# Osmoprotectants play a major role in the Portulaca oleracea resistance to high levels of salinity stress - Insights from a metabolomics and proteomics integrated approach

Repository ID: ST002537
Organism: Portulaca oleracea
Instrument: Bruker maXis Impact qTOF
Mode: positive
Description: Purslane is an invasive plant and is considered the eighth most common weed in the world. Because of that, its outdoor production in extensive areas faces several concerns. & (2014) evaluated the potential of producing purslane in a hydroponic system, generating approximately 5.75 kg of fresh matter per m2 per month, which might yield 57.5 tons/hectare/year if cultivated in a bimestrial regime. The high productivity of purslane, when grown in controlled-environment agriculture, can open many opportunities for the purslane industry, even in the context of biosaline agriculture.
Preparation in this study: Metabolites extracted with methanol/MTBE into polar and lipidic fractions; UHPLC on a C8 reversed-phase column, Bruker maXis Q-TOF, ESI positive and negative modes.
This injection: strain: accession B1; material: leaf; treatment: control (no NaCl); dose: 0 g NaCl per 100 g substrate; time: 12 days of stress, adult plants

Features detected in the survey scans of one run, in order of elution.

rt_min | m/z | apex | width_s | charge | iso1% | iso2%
10.94 | 681.161 | 8.3e2 | 7 | - | - | -
10.94 | 894.314 | 7.9e2 | 5 | - | - | -
10.95 | 623.030 | 8.5e2 | 19 | - | - | -
10.95 | 433.334 | 8.3e2 | 4 | - | - | -
10.95 | 486.306 | 7.8e2 | 3 | - | - | -
10.96 | 489.807 | 1.3e3 | 6 | - | - | -
10.96 | 471.795 | 1.3e3 | 11 | - | - | -
10.96 | 913.666 | 8.6e2 | 7 | - | - | -
10.97 | 558.247 | 9.4e2 | 11 | - | - | -
10.98 | 664.466 | 9.9e2 | 6 | - | - | -
10.98 | 378.900 | 9.6e2 | 7 | - | - | -
10.99 | 833.706 | 1.3e3 | 16 | - | - | -
11.00 | 300.202 | 7.9e2 | 11 | - | - | -
11.00 | 719.855 | 7.7e2 | 4 | - | - | -
11.00 | 925.662 | 9.4e2 | 6 | - | - | -
11.01 | 778.232 | 1.1e3 | 45 | - | - | -
11.01 | 874.969 | 9.0e2 | 8 | - | - | -
11.01 | 371.229 | 8.5e2 | 4 | - | - | -
11.01 | 839.099 | 8.5e2 | 7 | - | - | -
11.03 | 549.406 | 1.1e3 | 12 | - | - | -
11.03 | 430.913 | 8.9e2 | 7 | - | - | -
11.04 | 739.202 | 9.8e2 | 4 | - | - | -
11.05 | 1042.246 | 1.1e3 | 11 | - | - | -
11.05 | 777.897 | 8.4e2 | 10 | - | - | -
11.05 | 526.430 | 7.8e2 | 7 | - | - | -
11.06 | 482.405 | 1.2e3 | 76 | - | - | -
11.07 | 900.741 | 1.5e3 | 27 | - | - | -
11.07 | 739.538 | 1.2e3 | 16 | 3 | 72 | -
11.07 | 406.328 | 8.2e2 | 5 | - | - | -
11.09 | 720.189 | 8.8e2 | 7 | - | - | -
11.10 | 758.221 | 8.2e2 | 19 | - | - | -
11.10 | 925.662 | 1.3e3 | 10 | - | - | -
11.10 | 700.508 | 9.4e2 | 14 | 3 | 121 | -
11.11 | 550.629 | 8.6e2 | 12 | - | - | -
11.12 | 505.854 | 1.0e3 | 24 | - | - | -
11.12 | 836.273 | 8.7e2 | 13 | - | - | -
11.12 | 623.031 | 8.2e2 | 5 | - | - | -
11.13 | 430.912 | 1.1e3 | 9 | - | - | -
11.14 | 901.745 | 1.3e3 | 18 | - | - | -
11.14 | 983.706 | 9.0e2 | 5 | - | - | -
